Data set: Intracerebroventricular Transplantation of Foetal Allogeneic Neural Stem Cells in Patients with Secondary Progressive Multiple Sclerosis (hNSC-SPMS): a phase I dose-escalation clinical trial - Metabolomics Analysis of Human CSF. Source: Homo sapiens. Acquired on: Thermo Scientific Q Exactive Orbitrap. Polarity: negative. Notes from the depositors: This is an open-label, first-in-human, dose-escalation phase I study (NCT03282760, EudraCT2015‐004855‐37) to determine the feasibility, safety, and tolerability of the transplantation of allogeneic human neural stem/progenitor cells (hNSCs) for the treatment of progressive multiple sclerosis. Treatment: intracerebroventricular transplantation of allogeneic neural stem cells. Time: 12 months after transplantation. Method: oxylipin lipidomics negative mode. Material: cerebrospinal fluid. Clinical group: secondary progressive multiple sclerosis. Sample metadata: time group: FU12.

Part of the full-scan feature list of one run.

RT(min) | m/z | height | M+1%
0.69 | 629.5331 | 2.2e5 | -
0.69 | 752.4381 | 2.2e5 | -
0.69 | 674.6002 | 2.0e5 | -
0.69 | 686.4932 | 2.0e5 | -
0.69 | 769.4634 | 1.9e5 | -
0.69 | 275.0540 | 1.7e5 | -
0.69 | 226.8159 | 1.7e5 | -
0.69 | 244.8094 | 1.7e5 | -
0.69 | 661.5298 | 1.6e5 | -
0.69 | 688.4897 | 1.5e5 | -
0.69 | 687.4909 | 1.4e5 | -
0.70 | 592.5660 | 3.4e5 | 52
0.70 | 632.5289 | 2.8e5 | -
0.70 | 304.7652 | 2.8e5 | -
0.70 | 627.5359 | 2.7e5 | -
0.70 | 708.4810 | 2.4e5 | 70
0.70 | 279.0391 | 2.4e5 | -
0.70 | 316.7911 | 2.1e5 | -
0.70 | 763.4464 | 2.1e5 | -
0.70 | 187.0371 | 1.8e5 | -
0.70 | 258.8325 | 1.8e5 | -
0.70 | 705.4883 | 1.6e5 | -
0.70 | 336.8714 | 1.5e5 | -
0.70 | 115.0024 | 1.4e5 | -
0.70 | 684.4947 | 3.4e5 | -
0.70 | 194.9725 | 3.1e5 | -
0.70 | 206.9382 | 3.1e5 | -
0.70 | 612.6491 | 2.5e5 | -
0.70 | 192.0224 | 2.3e5 | -
0.70 | 672.6043 | 2.1e5 | -
0.70 | 144.9663 | 2.0e5 | -
0.70 | 410.7208 | 2.0e5 | -
0.70 | 566.7163 | 2.0e5 | -
0.70 | 224.9793 | 1.9e5 | -
0.70 | 494.7347 | 1.8e5 | -
0.70 | 730.5631 | 1.7e5 | -
0.70 | 730.6394 | 1.6e5 | -
0.70 | 368.8611 | 1.5e5 | -
0.70 | 336.8349 | 1.5e5 | -
0.70 | 754.4354 | 1.4e5 | -
0.70 | 274.8961 | 1.3e5 | -
0.70 | 408.8591 | 1.2e5 | -
0.71 | 185.9932 | 3.4e5 | -
0.71 | 556.6875 | 3.3e5 | -
0.71 | 554.6906 | 3.3e5 | -
0.71 | 326.8499 | 2.4e5 | -
0.71 | 328.9192 | 2.3e5 | -
0.71 | 144.9537 | 2.3e5 | -
0.71 | 598.5567 | 2.3e5 | -
0.71 | 508.7577 | 2.2e5 | -
0.71 | 186.9407 | 2.2e5 | -
0.71 | 558.6841 | 2.0e5 | -
0.71 | 237.0019 | 1.9e5 | -
0.71 | 706.4843 | 1.7e5 | -
0.71 | 248.9783 | 1.5e5 | -
0.71 | 111.0075 | 3.3e5 | -
0.71 | 162.9948 | 2.6e5 | -
0.71 | 506.7604 | 2.5e5 | -
0.71 | 272.9292 | 2.4e5 | -
0.71 | 622.5660 | 2.3e5 | -
0.71 | 448.8021 | 2.3e5 | -
0.71 | 115.0388 | 2.2e5 | -
0.71 | 195.0504 | 2.1e5 | -
0.71 | 241.0119 | 1.7e5 | -
0.71 | 622.6783 | 1.5e5 | -
0.71 | 480.7052 | 1.5e5 | -
0.71 | 218.9339 | 1.5e5 | -
0.71 | 163.0239 | 1.1e5 | -
0.72 | 132.0555 | 2.3e5 | -
0.72 | 283.1037 | 2.3e5 | -
0.72 | 171.0266 | 2.2e5 | -
0.72 | 708.5923 | 1.8e5 | -
0.72 | 219.0449 | 1.8e5 | -
0.72 | 704.5992 | 1.7e5 | -
0.72 | 151.0251 | 1.6e5 | -
0.72 | 247.0437 | 1.6e5 | -
0.72 | 334.8829 | 1.3e5 | -
0.72 | 124.0504 | 1.3e5 | -
0.72 | 516.7892 | 1.3e5 | -
0.72 | 350.8113 | 1.2e5 | -
0.72 | 598.7100 | 3.1e5 | -
0.72 | 130.0399 | 3.0e5 | -
0.72 | 542.7488 | 2.3e5 | -
0.72 | 706.5960 | 2.3e5 | -
0.72 | 216.0117 | 2.1e5 | -
0.72 | 534.7160 | 2.1e5 | -
0.72 | 416.8018 | 2.0e5 | -
0.72 | 658.6657 | 2.0e5 | -
0.72 | 422.8367 | 1.9e5 | -
0.72 | 656.6687 | 1.7e5 | -
0.72 | 340.9166 | 1.6e5 | -
0.72 | 232.8966 | 1.6e5 | -
0.72 | 213.0488 | 1.3e5 | -
0.72 | 608.7369 | 1.2e5 | -
0.73 | 540.7512 | 3.2e5 | -
0.73 | 238.9315 | 3.1e5 | -
0.73 | 482.7927 | 2.8e5 | -
0.73 | 480.7953 | 2.4e5 | -
0.73 | 226.9657 | 2.4e5 | -
0.73 | 131.0335 | 2.0e5 | -
0.73 | 600.7072 | 1.9e5 | -
0.73 | 151.0601 | 1.9e5 | -
0.73 | 538.7540 | 1.9e5 | -
0.73 | 596.7123 | 1.6e5 | -
0.73 | 306.9193 | 1.4e5 | -
0.73 | 386.9255 | 1.2e5 | -
0.73 | 176.8999 | 1.2e5 | -
0.73 | 366.8746 | 1.1e5 | -
0.73 | 240.9286 | 1.0e5 | -
0.73 | 118.0497 | 9.7e4 | -
0.73 | 243.0621 | 3.0e5 | -
0.73 | 120.0555 | 2.2e5 | -
0.73 | 148.0506 | 1.5e5 | -
0.73 | 786.6031 | 9.6e4 | -
0.74 | 197.0217 | 2.7e5 | -
0.74 | 164.9264 | 1.1e5 | -
0.74 | 352.7737 | 1.1e5 | -
0.74 | 122.0347 | 9.1e4 | -
0.74 | 150.0663 | 2.0e5 | -
0.74 | 252.9013 | 1.2e5 | -
0.74 | 350.7766 | 9.1e4 | -
0.74 | 690.4861 | 8.2e4 | -
0.74 | 256.0595 | 8.1e4 | -
0.74 | 752.4385 | 7.4e4 | -
0.74 | 686.4938 | 7.0e4 | -
0.75 | 154.8975 | 2.5e5 | -
0.75 | 156.8944 | 1.4e5 | -
0.75 | 244.8092 | 9.4e4 | -
0.75 | 133.8859 | 8.0e4 | -
0.75 | 598.5561 | 7.0e4 | -
0.76 | 355.8925 | 9.8e4 | -
0.76 | 185.9808 | 8.8e4 | -
0.76 | 134.8824 | 1.2e5 | -
0.76 | 238.8916 | 5.4e4 | -
0.76 | 183.0151 | 5.0e4 | -
0.77 | 166.8343 | 1.4e5 | -
0.77 | 180.0658 | 9.2e4 | -
0.77 | 259.0226 | 8.4e4 | -
0.77 | 556.5713 | 6.9e4 | -
0.77 | 538.5975 | 4.9e4 | -
0.77 | 136.8905 | 2.3e5 | -
0.77 | 168.8354 | 1.8e5 | -
0.77 | 172.8293 | 1.6e5 | -
0.77 | 174.8280 | 6.3e4 | -
0.77 | 243.0091 | 5.5e4 | -
0.77 | 566.7789 | 5.2e4 | -
0.77 | 672.4893 | 4.5e4 | -
0.77 | 670.4924 | 3.6e4 | -
0.78 | 257.8192 | 2.6e5 | -
0.78 | 339.8977 | 2.2e5 | -
0.78 | 341.8947 | 2.1e5 | -
0.78 | 554.5737 | 8.8e4 | -
0.78 | 135.8937 | 8.6e4 | -
0.78 | 267.9444 | 8.6e4 | -
0.78 | 243.9311 | 8.5e4 | -
0.78 | 266.7787 | 7.7e4 | -
0.78 | 614.5303 | 7.0e4 | -
0.78 | 496.6155 | 6.6e4 | -
0.78 | 612.5322 | 6.6e4 | -
0.78 | 228.9523 | 6.0e4 | -
0.78 | 343.8919 | 6.0e4 | -
0.78 | 307.9152 | 5.6e4 | -
0.78 | 227.9994 | 5.3e4 | -
0.78 | 296.8120 | 4.2e4 | -
0.78 | 115.0024 | 3.8e4 | -
0.78 | 153.8676 | 2.9e5 | -
0.78 | 255.8222 | 2.7e5 | -
0.78 | 167.8334 | 2.0e5 | -
0.78 | 264.7812 | 2.0e5 | -
0.78 | 260.7870 | 2.0e5 | -
0.78 | 155.8646 | 1.9e5 | -
0.78 | 217.8656 | 1.6e5 | -
0.78 | 306.7624 | 1.3e5 | -
0.78 | 257.8370 | 1.2e5 | -
0.78 | 219.8451 | 1.2e5 | -
0.78 | 219.8625 | 1.2e5 | -
0.78 | 322.7399 | 1.1e5 | -
0.78 | 259.8163 | 9.8e4 | -
0.78 | 180.8588 | 8.6e4 | -
0.78 | 221.8422 | 7.6e4 | -
0.78 | 302.7681 | 7.0e4 | -
0.78 | 378.7011 | 6.4e4 | -
0.78 | 364.7207 | 6.1e4 | -
0.78 | 498.6122 | 5.5e4 | -
0.78 | 366.8644 | 5.3e4 | -
0.78 | 324.7367 | 5.0e4 | -
0.78 | 204.8248 | 4.9e4 | -
0.78 | 422.6798 | 4.9e4 | -
0.79 | 262.7841 | 3.2e5 | -
0.79 | 154.0612 | 2.5e5 | -
0.79 | 232.9882 | 2.0e5 | -
0.79 | 148.8628 | 1.8e5 | -
0.79 | 320.7427 | 1.4e5 | -
0.79 | 212.0203 | 9.0e4 | -
0.79 | 168.8314 | 8.7e4 | -
0.79 | 438.6569 | 8.3e4 | -
0.79 | 584.7329 | 8.1e4 | -
0.79 | 436.6599 | 7.7e4 | -
0.79 | 178.8580 | 7.7e4 | -
0.79 | 297.9185 | 7.6e4 | -
0.79 | 318.7459 | 7.0e4 | -
0.79 | 159.8443 | 6.6e4 | -
0.79 | 642.6915 | 6.6e4 | -
0.79 | 177.8591 | 6.5e4 | -
0.79 | 410.7312 | 6.0e4 | -
0.79 | 644.6885 | 5.9e4 | -
0.79 | 440.6549 | 5.7e4 | -
0.79 | 380.6985 | 5.4e4 | -
0.79 | 494.6187 | 4.9e4 | -
0.79 | 154.8679 | 4.9e4 | -
0.79 | 131.0814 | 4.3e4 | -
0.79 | 558.5696 | 4.2e4 | -
0.79 | 310.9029 | 4.1e4 | -
0.79 | 648.1289 | 3.3e4 | -
0.80 | 158.8458 | 2.8e5 | -
0.80 | 250.9544 | 2.2e5 | -
0.80 | 197.5147 | 1.6e5 | -
0.80 | 195.5222 | 1.3e5 | -
0.80 | 199.5076 | 7.6e4 | -
0.80 | 586.7299 | 6.4e4 | -
0.80 | 319.8787 | 6.3e4 | -
0.80 | 239.1147 | 5.7e4 | -
0.80 | 480.6384 | 5.4e4 | -
0.80 | 146.0448 | 5.2e4 | -
0.80 | 346.7279 | 5.0e4 | -
0.80 | 465.7526 | 5.0e4 | -
0.80 | 290.0884 | 4.6e4 | -
0.80 | 202.8277 | 4.1e4 | -
0.80 | 467.7498 | 4.1e4 | -
0.80 | 470.6879 | 3.7e4 | -
0.80 | 156.9664 | 3.3e4 | -
0.80 | 198.0981 | 2.6e5 | -
0.80 | 196.0968 | 2.1e5 | -
0.80 | 117.9274 | 1.9e5 | -
0.80 | 174.8387 | 1.7e5 | -
0.80 | 172.8416 | 1.4e5 | -
0.80 | 200.0995 | 1.2e5 | -
0.80 | 277.9127 | 1.0e5 | -
0.80 | 526.7738 | 1.0e5 | -
0.80 | 252.9515 | 8.8e4 | -
0.80 | 528.7708 | 7.6e4 | -
0.80 | 174.8864 | 7.0e4 | -
0.80 | 199.5119 | 6.6e4 | -
0.80 | 118.9257 | 5.4e4 | -
0.80 | 174.8602 | 5.4e4 | -
0.80 | 702.6481 | 4.9e4 | -
0.80 | 362.7241 | 4.6e4 | -
0.80 | 760.6062 | 2.9e4 | -
0.81 | 308.0989 | 1.5e5 | -
0.81 | 147.9373 | 1.5e5 | -
0.81 | 197.5194 | 1.4e5 | -
0.81 | 195.5268 | 1.2e5 | -
0.81 | 408.8596 | 1.1e5 | -
0.81 | 218.8525 | 6.5e4 | -
0.81 | 525.7086 | 6.0e4 | -
0.81 | 527.7053 | 5.7e4 | -
0.81 | 294.8245 | 5.5e4 | -
0.81 | 149.9343 | 5.2e4 | -
0.81 | 361.8459 | 5.1e4 | -
0.81 | 398.6950 | 4.8e4 | -
0.81 | 259.8951 | 4.6e4 | -
0.81 | 107.9057 | 4.6e4 | -
0.81 | 412.8534 | 3.9e4 | -
0.81 | 350.7861 | 3.8e4 | -
0.81 | 351.8615 | 2.4e5 | -
0.81 | 353.8585 | 2.0e5 | -
0.81 | 315.8589 | 1.6e5 | -
0.81 | 410.8565 | 1.2e5 | -
0.81 | 251.8636 | 1.2e5 | -
0.81 | 253.8607 | 1.1e5 | -
0.81 | 468.8153 | 1.0e5 | -
0.81 | 337.8669 | 9.6e4 | -
0.81 | 455.7813 | 8.8e4 | -
0.81 | 388.8746 | 8.6e4 | -
0.81 | 397.8222 | 8.3e4 | -
0.81 | 140.0109 | 7.5e4 | -
0.81 | 274.1046 | 7.2e4 | -
0.81 | 386.8777 | 7.1e4 | -
0.81 | 339.8636 | 6.8e4 | -
0.81 | 524.7772 | 6.4e4 | -
0.81 | 216.8551 | 6.3e4 | -
0.81 | 292.8277 | 5.9e4 | -
0.81 | 352.7833 | 5.7e4 | -
0.81 | 470.8119 | 5.3e4 | -
0.81 | 338.7152 | 5.1e4 | -
0.81 | 523.7115 | 4.9e4 | -
0.81 | 293.8772 | 4.6e4 | -
0.81 | 212.8862 | 4.1e4 | -
0.81 | 719.1501 | 4.0e4 | -
0.81 | 582.7355 | 4.0e4 | -
0.82 | 209.8334 | 1.8e5 | -
0.82 | 171.0057 | 1.6e5 | -
0.82 | 181.8382 | 1.4e5 | -
0.82 | 237.9151 | 1.3e5 | -
0.82 | 330.9161 | 1.2e5 | -
0.82 | 182.9065 | 1.1e5 | -
0.82 | 317.8559 | 1.1e5 | -
0.82 | 395.8252 | 1.1e5 | -
0.82 | 350.9011 | 1.0e5 | -
0.82 | 355.8554 | 7.9e4 | -
0.82 | 154.9177 | 7.6e4 | -
0.82 | 466.8181 | 7.5e4 | -
0.82 | 184.9035 | 7.0e4 | -
0.82 | 352.8981 | 6.7e4 | -
0.82 | 375.8143 | 6.2e4 | -
0.82 | 234.8684 | 5.7e4 | -
0.82 | 457.7780 | 5.0e4 | -
0.82 | 143.8641 | 4.9e4 | -
0.82 | 296.0381 | 4.8e4 | -
0.82 | 236.8647 | 4.1e4 | -
0.82 | 191.9275 | 4.1e4 | -
0.82 | 295.8737 | 4.0e4 | -
0.82 | 417.8073 | 4.0e4 | -
0.82 | 255.8576 | 3.7e4 | -
0.82 | 511.7430 | 2.6e4 | -
0.82 | 161.8489 | 2.0e5 | -
0.82 | 141.8670 | 9.1e4 | -
0.82 | 453.7842 | 8.1e4 | -
0.82 | 123.8767 | 8.0e4 | -
0.82 | 373.8177 | 7.3e4 | -
0.82 | 169.8333 | 5.9e4 | -
0.82 | 142.8748 | 5.1e4 | -
0.82 | 313.8895 | 4.2e4 | -
0.82 | 228.9647 | 4.1e4 | -
0.82 | 399.8194 | 3.2e4 | -
0.82 | 156.9149 | 3.2e4 | -
0.82 | 535.7215 | 3.1e4 | -
0.83 | 163.8460 | 2.1e5 | -
0.83 | 185.8937 | 4.7e4 | -
0.83 | 241.7933 | 4.4e4 | -
0.83 | 433.7726 | 4.0e4 | -
0.83 | 623.9552 | 3.9e4 | -
0.83 | 203.8439 | 3.4e4 | -
0.83 | 144.8719 | 3.1e4 | -
0.83 | 146.9295 | 2.9e4 | -
0.84 | 129.8661 | 1.5e5 | -
0.84 | 275.9576 | 1.4e5 | -
0.84 | 159.8777 | 1.1e5 | -
0.84 | 161.8748 | 8.2e4 | -
0.84 | 359.8489 | 7.1e4 | -
0.84 | 234.8688 | 5.6e4 | -
0.84 | 228.9029 | 4.7e4 | -
0.84 | 198.8889 | 3.9e4 | -
0.84 | 224.0316 | 3.8e4 | -
0.84 | 187.8908 | 3.1e4 | -
0.84 | 191.8600 | 3.1e4 | -
0.84 | 621.9586 | 2.9e4 | -
0.84 | 243.7905 | 2.5e4 | -
0.84 | 657.1584 | 2.3e4 | -
0.84 | 157.8621 | 1.1e5 | -
0.84 | 159.8592 | 7.4e4 | -
0.84 | 187.8730 | 5.5e4 | -
0.84 | 296.8906 | 4.9e4 | -
0.84 | 128.8769 | 4.9e4 | -
0.84 | 164.9264 | 4.0e4 | -
0.84 | 104.9526 | 3.9e4 | -
0.84 | 200.8859 | 3.0e4 | -
0.84 | 230.9000 | 2.9e4 | -
0.84 | 170.9434 | 2.8e4 | -
0.85 | 126.8798 | 7.4e4 | -
0.85 | 170.8701 | 5.2e4 | -
0.85 | 585.9815 | 4.6e4 | -
0.85 | 238.9317 | 3.7e4 | -
0.85 | 172.8671 | 3.3e4 | -
0.85 | 325.8878 | 3.2e4 | -
0.85 | 148.9488 | 3.2e4 | -
0.85 | 371.0662 | 2.6e4 | -
0.85 | 158.8922 | 2.3e4 | -
0.85 | 215.8682 | 7.9e4 | -
0.85 | 199.8731 | 6.5e4 | -
0.85 | 201.8701 | 4.3e4 | -
0.85 | 587.9787 | 4.2e4 | -
0.85 | 189.8701 | 3.9e4 | -
0.85 | 221.8342 | 3.7e4 | -
0.85 | 174.9553 | 3.5e4 | -
0.85 | 134.9634 | 3.1e4 | -
0.85 | 158.9777 | 3.0e4 | -
0.85 | 197.9017 | 2.7e4 | -
0.86 | 132.9663 | 1.1e5 | -
0.86 | 341.9295 | 5.8e4 | -
0.86 | 223.9178 | 5.7e4 | -
0.86 | 373.0457 | 2.5e4 | -
0.87 | 217.9518 | 7.6e4 | -
0.87 | 169.8987 | 5.2e4 | -
0.87 | 178.9198 | 3.4e5 | -
0.87 | 189.0400 | 3.2e5 | -
0.87 | 382.1011 | 3.0e5 | -
0.87 | 325.0659 | 2.9e5 | -
0.87 | 409.0107 | 2.9e5 | -
0.87 | 111.0076 | 2.5e5 | -
0.87 | 202.0720 | 2.0e5 | -
0.87 | 180.0661 | 2.0e5 | -
0.87 | 185.9935 | 1.9e5 | -
0.87 | 103.9190 | 1.8e5 | -
0.87 | 123.9010 | 1.8e5 | -
0.87 | 130.0499 | 1.8e5 | -
0.87 | 134.8641 | 1.8e5 | -
0.87 | 151.0253 | 1.8e5 | -
0.87 | 243.0624 | 1.7e5 | -
0.87 | 187.9773 | 1.6e5 | -
